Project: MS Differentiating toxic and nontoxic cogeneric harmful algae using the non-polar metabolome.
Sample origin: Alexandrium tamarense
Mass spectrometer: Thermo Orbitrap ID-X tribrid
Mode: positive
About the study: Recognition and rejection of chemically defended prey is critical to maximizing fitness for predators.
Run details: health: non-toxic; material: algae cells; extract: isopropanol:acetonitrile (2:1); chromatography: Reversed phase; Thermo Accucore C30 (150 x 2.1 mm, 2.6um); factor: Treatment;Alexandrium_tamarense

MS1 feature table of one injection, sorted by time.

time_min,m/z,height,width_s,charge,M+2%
7.59,1587.351,8.0e5,2,1,37
7.59,1668.336,5.6e5,4,1,-
7.59,1745.372,5.5e5,4,1,-
7.59,545.456,5.1e5,3,-,-
7.59,832.739,4.4e5,4,1,-
7.59,1456.398,4.1e5,4,-,-
7.59,1595.006,4.1e5,5,1,-
7.59,1467.416,3.7e5,6,-,-
7.59,1020.823,3.6e5,6,-,-
7.59,913.650,3.3e5,3,-,-
7.59,1592.306,3.0e5,3,1,-
7.60,898.786,2.2e6,5,1,-
7.60,819.648,1.8e6,4,1,-
7.60,869.743,1.7e6,4,1,19
7.60,1663.381,1.1e6,3,1,90
7.60,828.708,9.4e5,9,1,-
7.60,898.750,8.8e5,4,1,-
7.60,861.637,6.3e5,3,1,40
7.60,1637.366,6.2e5,2,1,-
7.60,436.342,5.3e5,10,-,-
7.60,1643.325,4.4e5,2,1,-
7.60,882.755,4.2e5,3,1,-
7.60,1605.190,3.7e5,5,1,58
7.61,802.692,9.0e5,8,-,-
7.61,1108.854,5.4e5,12,1,-
7.61,726.661,5.3e5,3,1,-
7.61,473.431,3.3e5,14,-,-
7.61,866.781,8.1e5,4,1,-
7.61,1559.134,5.1e5,2,-,-
7.62,995.789,1.1e6,4,-,-
7.62,1459.168,9.5e5,4,1,56
7.62,1716.416,8.8e5,8,-,-
7.62,1670.350,7.4e5,3,1,60
7.62,1527.088,6.4e5,3,-,-
7.62,900.744,5.3e5,4,-,-
7.62,1529.101,4.0e5,3,-,-
7.63,870.755,2.6e6,5,-,-
7.63,832.697,1.1e6,4,1,-
7.63,1722.381,1.0e6,4,1,-
7.63,1433.153,6.4e5,4,1,-
7.63,934.786,5.2e5,4,1,-
7.63,1747.387,4.2e5,5,-,-
7.63,1672.177,4.2e5,3,1,46
7.63,547.472,3.9e5,2,-,-
7.63,824.827,3.2e5,2,-,-
7.64,1767.444,1.7e6,3,1,77
7.64,1772.399,1.1e6,3,1,71
7.64,948.802,1.0e6,6,1,-
7.64,1515.232,7.3e5,4,1,65
7.64,1817.460,7.2e5,3,1,107
7.64,965.682,5.2e5,4,1,-
7.64,1558.130,3.4e5,4,-,-
7.64,471.452,3.2e5,3,-,-
7.65,1026.849,2.7e6,4,1,-
7.65,1742.431,6.8e5,5,-,-
7.65,913.668,6.7e5,4,-,-
7.65,1528.091,4.0e5,6,-,-
7.66,1132.854,2.1e6,7,1,35
7.66,1455.032,1.2e6,4,1,61
7.66,971.789,1.1e6,4,-,-
7.66,1020.802,9.5e5,4,-,-
7.66,914.672,6.5e5,5,1,-
7.66,1458.077,6.5e5,4,1,42
7.66,1822.415,5.5e5,3,1,-
7.66,1496.093,5.1e5,4,1,39
7.66,998.817,4.5e5,3,-,-
7.66,1137.809,3.8e5,7,1,-
7.66,1075.773,3.5e5,2,1,-
7.67,1120.833,2.6e6,3,1,38
7.67,772.649,2.1e6,4,1,17
7.67,777.604,5.7e5,3,1,-
7.67,963.684,3.9e5,3,1,-
7.67,480.396,3.2e5,3,-,-
7.68,930.755,9.6e5,4,1,-
7.68,1692.414,5.5e5,13,1,-
7.68,1364.424,5.3e5,4,1,102
7.68,1697.370,4.5e5,9,1,-
7.68,1621.022,3.0e5,3,3,-
7.69,854.723,1.3e6,10,-,-
7.69,1525.421,8.3e5,3,1,-
7.69,1641.397,7.4e5,5,1,-
7.69,1484.093,6.1e5,3,1,63
7.69,1473.184,6.0e5,4,1,-
7.69,778.692,4.7e5,5,1,-
7.69,830.722,4.2e5,3,-,-
7.69,1540.437,3.3e5,3,1,84
7.69,1568.488,3.2e5,2,1,110
7.70,1572.124,2.9e6,4,1,65
7.70,845.743,1.3e6,3,1,-
7.70,1615.381,7.8e5,3,1,55
7.70,1724.391,5.0e5,6,-,-
7.70,1646.353,4.6e5,3,1,-
7.70,1748.397,3.7e5,3,1,-
7.71,1697.053,1.6e6,4,1,88
7.71,1433.014,5.9e5,3,-,-
7.71,1673.372,4.8e5,3,1,-
7.71,1546.108,3.9e5,3,-,-
7.72,1717.429,1.6e6,3,1,89
7.72,1743.444,1.3e6,4,1,57
7.72,1667.413,9.2e5,4,1,65
7.72,1795.469,6.7e5,4,-,-
7.72,991.697,4.9e5,8,-,-
7.73,896.771,2.2e6,4,1,-
7.73,948.793,1.3e6,6,-,-
7.73,1775.418,1.0e6,4,1,-
7.73,950.729,8.0e5,8,-,-
7.73,1161.888,5.1e5,3,-,-
7.73,940.796,5.0e5,4,-,-
7.73,974.817,2.8e6,4,1,-
7.73,804.708,1.3e6,4,1,-
7.73,1845.490,1.2e6,4,1,84
7.73,1009.798,5.5e5,3,-,-
7.73,973.805,5.2e5,7,-,-
7.73,1011.820,4.3e5,6,-,-
7.74,1824.430,1.2e6,6,1,81
7.74,959.782,1.2e6,4,1,-
7.74,907.759,1.0e6,4,-,-
7.74,573.488,8.2e5,4,-,-
7.74,1793.460,7.5e5,4,-,-
7.74,855.727,7.4e5,11,1,-
7.74,623.504,7.1e5,4,-,-
7.74,1767.444,6.8e5,4,-,-
7.74,1022.817,6.2e5,4,-,-
7.74,1111.873,6.2e5,6,-,-
7.74,941.800,4.8e5,3,-,-
7.74,1110.870,4.5e5,12,-,-
7.75,1024.833,2.1e6,4,1,-
7.75,956.771,1.8e6,4,1,-
7.75,1895.507,1.6e6,3,1,106
7.75,1028.864,1.6e6,4,1,33
7.75,173.448,1.5e6,4,-,-
7.75,825.774,1.1e6,3,-,-
7.75,824.770,1.1e6,5,-,-
7.75,960.802,1.0e6,3,1,-
7.75,924.801,8.9e5,6,1,-
7.75,939.684,7.8e5,7,1,-
7.75,949.726,7.4e5,8,-,-
7.75,902.760,6.3e5,4,-,-
7.75,1844.478,5.4e5,3,-,-
7.75,992.700,4.2e5,4,-,-
7.75,909.767,3.5e5,4,-,-
7.76,1134.869,3.1e6,7,1,-
7.76,1078.880,2.2e6,5,1,36
7.76,1875.450,1.9e6,4,1,31
7.76,836.770,1.6e6,3,1,-
7.76,1945.522,1.0e6,3,1,-
7.76,1924.462,8.0e5,3,1,103
7.76,992.845,7.5e5,3,-,-
7.76,1948.532,7.4e5,3,-,-
7.76,850.786,7.3e5,4,-,-
7.76,1010.817,7.0e5,6,-,-
7.76,965.837,6.7e5,4,-,-
7.76,1796.476,6.4e5,4,-,-
7.76,933.774,5.5e5,4,-,-
7.76,982.785,5.4e5,5,-,-
7.76,1147.852,5.2e5,3,-,-
7.76,745.632,4.9e5,7,-,-
7.76,1204.948,4.5e5,4,-,-
7.76,1851.369,4.2e5,7,-,-
7.77,810.755,2.8e6,4,1,-
7.77,880.739,1.1e6,9,1,-
7.77,1874.446,9.6e5,6,-,-
7.77,989.700,9.1e5,4,1,-
7.77,361.222,4.3e5,7,-,-
7.77,1001.836,3.4e5,3,-,-
7.78,997.805,2.9e6,6,1,-
7.78,672.596,1.8e6,3,1,-
7.78,999.741,1.3e6,6,1,28
7.78,986.817,5.1e5,7,-,-
7.78,1901.465,4.1e5,4,-,-
7.79,1472.093,2.3e6,4,1,47
7.79,1435.157,9.0e5,5,1,-
7.79,1041.713,5.3e5,6,-,-
7.79,1205.951,3.9e5,3,-,-
7.80,479.393,1.6e6,9,-,-
7.80,1694.431,6.0e5,8,-,-
7.80,1699.386,4.4e5,4,-,-
7.80,914.808,3.8e5,2,-,-
7.81,1623.037,2.1e6,4,1,84
7.81,1600.440,1.2e6,3,1,71
7.81,1597.022,1.1e6,4,1,66
7.81,926.817,9.9e5,5,-,-
7.81,1160.885,8.8e5,11,-,-
7.81,1438.443,7.0e5,3,1,-
7.81,1139.825,5.4e5,6,1,-
7.81,1743.444,5.2e5,2,-,-
7.81,1642.507,4.1e5,3,1,109
7.81,1219.967,3.9e5,3,-,-
7.81,1604.437,3.8e5,4,-,-
7.81,764.575,3.8e5,8,-,-
7.81,834.755,3.7e5,2,-,-
7.81,921.694,3.6e5,3,-,-
7.81,930.755,3.4e5,3,-,-
7.82,820.739,1.5e6,4,1,-
7.82,1599.439,6.8e5,3,-,-
7.82,493.408,6.3e5,4,-,-
7.82,1748.399,4.4e5,3,1,105
7.82,1421.039,3.7e5,4,1,-
7.82,448.327,3.2e5,7,-,-
7.84,1025.757,1.1e6,3,1,22
7.84,847.679,1.1e6,4,1,-
7.84,1046.817,9.6e5,3,1,-
7.84,413.266,8.2e5,4,-,-
7.84,1161.889,6.9e5,10,-,-
7.84,1090.880,6.4e5,3,1,-
7.84,1142.844,4.0e5,4,1,-
7.84,1104.896,4.0e5,4,1,43
7.84,1836.239,3.5e5,5,1,64
7.84,856.739,1.1e6,9,1,20
7.84,932.771,6.2e5,5,-,-
7.84,1461.184,5.8e5,3,1,55
7.84,1557.135,5.7e5,4,1,-
7.85,925.726,1.6e6,3,1,21
7.85,1586.161,1.2e6,4,1,56
7.85,1487.200,9.7e5,4,1,70
7.85,830.724,5.6e5,15,-,-
7.85,436.342,4.9e5,6,-,-
7.85,998.818,4.6e5,3,-,-
7.85,992.856,4.2e5,3,-,-
7.85,948.802,4.2e5,3,-,-
7.85,949.805,4.1e5,3,-,-
7.86,922.777,2.9e6,3,-,-
7.86,1148.864,2.2e6,3,1,40
7.86,975.741,1.9e6,3,1,23
7.86,990.849,1.4e6,3,-,-
7.86,904.775,7.3e5,4,1,27
7.86,999.820,5.2e5,3,-,-
7.86,866.781,5.0e5,3,1,-
7.86,1141.841,4.7e5,6,-,-
7.86,1643.251,3.1e5,3,1,-
7.86,885.673,3.0e5,3,1,-
7.87,906.755,2.1e6,6,1,24
7.87,1040.864,1.2e6,5,-,-
7.87,1054.880,9.4e5,4,1,29
7.87,684.650,5.7e5,2,-,-
7.87,1042.871,4.0e5,6,-,-
7.88,1136.885,2.1e6,8,1,-
7.88,1072.833,1.5e6,4,1,32
7.88,1659.082,1.0e6,4,1,67
7.88,873.774,8.7e5,5,-,-
7.88,754.729,4.7e5,3,-,-
7.88,877.770,4.1e5,3,-,-
7.88,900.744,3.4e5,2,1,-
7.89,891.666,5.2e5,3,-,-
7.89,951.819,4.7e5,8,-,-
7.89,876.765,4.4e5,3,-,-
7.90,1624.369,2.1e6,4,1,54
7.90,1701.403,1.9e6,4,1,28
7.90,173.449,7.1e5,2,-,-
7.90,545.457,7.0e5,6,-,-
7.90,900.802,6.9e5,4,1,-
7.90,860.771,6.8e5,6,1,-
7.91,1645.427,2.7e6,4,-,-
7.91,1674.384,2.3e6,4,1,68
7.91,922.786,1.9e6,3,1,-
7.91,839.653,9.3e5,6,1,-
7.91,1650.383,8.4e5,3,1,68
7.91,917.827,6.0e5,2,-,-
7.92,874.786,2.3e6,4,1,29
7.92,523.472,1.3e6,4,1,-
7.92,950.817,1.1e6,3,-,-
7.92,1513.462,1.0e6,4,1,103
7.92,859.750,7.5e5,4,1,-
7.92,926.781,7.2e5,3,1,-
7.92,1643.414,6.8e5,3,1,-
7.92,537.441,6.0e5,5,-,-
7.92,936.801,4.4e5,4,1,-
7.92,546.460,4.3e5,3,-,-
7.92,1486.108,3.8e5,7,1,-
7.92,783.679,3.3e5,4,-,-
7.93,924.802,1.9e6,3,1,-
7.93,173.448,1.3e6,4,-,-
7.93,1700.399,1.3e6,4,-,-
7.93,1724.399,1.1e6,3,1,106
7.93,889.669,9.1e5,4,1,-
7.93,1694.432,9.0e5,3,-,-
7.93,909.765,7.1e5,3,1,-
7.93,848.752,4.5e5,4,-,-
7.93,967.698,3.5e5,4,-,-
7.93,801.696,3.1e5,6,-,-
7.94,912.802,1.9e6,4,1,-
7.94,926.817,1.4e6,4,-,-
7.94,1750.415,1.2e6,4,1,84
7.94,1501.216,9.4e5,4,1,59
7.94,754.692,5.7e5,3,-,-
7.94,1113.888,5.2e5,7,-,-
7.94,1476.204,4.5e5,3,-,-
7.94,848.683,3.8e5,2,-,-
7.94,1851.373,3.2e5,8,-,-
7.95,910.786,7.9e5,4,1,-
7.95,1718.525,5.7e5,4,-,-
7.95,941.682,5.5e5,3,-,-
7.95,1771.475,1.8e6,6,1,-
7.95,536.438,1.5e6,7,-,-
7.95,1600.176,1.3e6,4,1,42
7.95,956.855,1.3e6,8,1,-
7.95,954.791,1.1e6,4,1,31
7.95,537.446,9.0e5,6,-,-
7.95,538.449,6.0e5,4,-,-
7.95,904.775,5.3e5,3,-,-
7.95,780.708,4.7e5,6,-,-
7.95,1776.431,4.6e5,4,-,-
7.95,1720.523,4.0e5,4,-,-
7.96,766.650,2.2e6,4,1,16
7.96,1727.416,1.2e6,4,1,41
7.96,1777.434,1.0e6,4,1,73
7.96,1797.491,7.5e5,3,1,89
7.96,1174.880,7.3e5,4,1,-
7.96,1677.458,7.2e5,2,1,-
7.96,1803.450,3.3e5,3,1,-
7.97,686.612,9.0e5,5,1,-
7.97,756.690,3.3e5,4,-,-
7.98,898.786,1.8e6,8,1,-
7.98,1823.506,1.5e6,4,1,92
7.98,1016.864,1.4e6,3,1,-
7.98,976.833,9.7e5,4,1,-
7.98,1112.885,7.8e5,8,-,-
7.98,962.817,6.3e5,4,1,-
7.98,464.373,4.4e5,7,-,-
7.99,479.392,1.9e6,5,-,-
7.99,972.792,1.7e6,4,-,-
7.99,1031.883,8.6e5,3,-,-
7.99,1030.880,7.7e5,4,-,-
7.99,1828.462,7.6e5,3,1,85
7.99,952.744,7.0e5,4,-,-
7.99,1040.864,5.3e5,3,-,-
7.99,1850.526,5.0e5,3,1,-
7.99,993.713,4.5e5,5,-,-
7.99,1054.880,4.1e5,3,1,-
7.99,932.770,4.1e5,4,1,-
7.99,1176.886,3.7e5,3,-,-
7.99,1850.255,3.1e5,2,-,-
8.00,941.700,9.4e5,4,1,-
8.00,975.741,4.2e5,4,1,-
8.00,1191.856,3.3e5,4,1,-
8.00,930.791,3.1e5,5,-,-
8.01,1162.901,1.5e6,6,1,32
8.01,1186.901,1.2e6,9,1,-
8.01,944.770,7.7e5,4,-,-
8.01,413.266,7.1e5,9,1,-
8.01,1167.857,4.3e5,3,1,-
8.01,1778.233,3.2e5,3,1,66
8.02,902.760,1.2e6,4,1,-
8.02,1643.087,1.0e6,4,1,95
8.03,806.724,6.6e5,7,-,-
8.03,1165.919,4.4e5,9,-,-
8.03,436.342,4.0e5,10,-,-
8.04,1138.901,1.3e6,8,1,45
8.04,901.726,7.1e5,4,-,-
8.04,900.792,4.5e5,6,1,-
8.04,1193.871,4.4e5,7,1,-
8.04,891.684,4.3e5,6,-,-
8.05,873.774,1.0e6,3,1,-
8.05,1697.460,8.3e5,4,1,67
8.05,858.755,7.5e5,7,1,-
8.05,1672.448,5.8e5,6,-,-
8.05,1702.415,5.4e5,5,1,65
8.05,1114.900,5.3e5,6,1,36
8.05,865.669,5.2e5,3,1,-
8.05,1677.403,4.1e5,5,-,-
8.05,1143.856,4.1e5,6,1,-
8.05,1586.481,4.0e5,3,1,-
8.05,1526.139,3.9e5,4,1,64
8.05,900.802,3.3e5,4,1,-
8.05,886.786,3.3e5,4,1,-
8.05,934.786,3.1e5,7,-,-
8.06,1022.817,1.2e6,4,1,30
8.06,1228.927,3.9e5,2,1,-
8.06,981.868,3.0e5,4,-,-
8.07,1747.476,5.3e5,6,1,-
8.07,964.833,1.6e6,3,1,-
8.07,899.710,1.2e6,4,1,-
8.07,906.791,1.2e6,4,1,22
8.07,1205.850,1.0e6,4,1,40
8.07,978.848,1.0e6,4,1,-
8.07,951.741,8.6e5,10,-,-
8.07,1621.428,7.2e5,3,1,-
8.07,1270.973,4.6e5,4,1,57
8.07,961.762,3.9e5,3,1,-
8.07,852.765,3.5e5,3,-,-
8.07,1026.885,3.2e5,4,1,-
8.08,832.739,2.8e6,3,1,20
8.08,948.792,2.7e6,4,-,-
8.08,1720.466,2.0e6,4,-,-
8.08,908.770,1.5e6,6,1,21
8.08,1030.880,6.6e5,4,-,-
8.08,1648.447,5.0e5,3,-,-
8.08,1626.384,4.1e5,3,1,84
8.08,1500.124,3.1e5,6,1,-
8.09,822.755,2.7e6,3,1,12
8.09,1188.916,1.8e6,9,1,-
8.09,1571.413,1.4e6,3,1,59
8.09,1576.368,9.6e5,3,1,69
8.09,850.786,6.8e5,4,1,-
8.09,549.488,4.6e5,4,1,-
8.09,1086.870,4.5e5,11,-,-
8.09,1596.417,3.8e5,3,-,-
8.10,797.733,2.4e6,4,1,-
8.10,882.755,2.3e6,7,1,25
8.10,1545.398,1.9e6,3,1,52
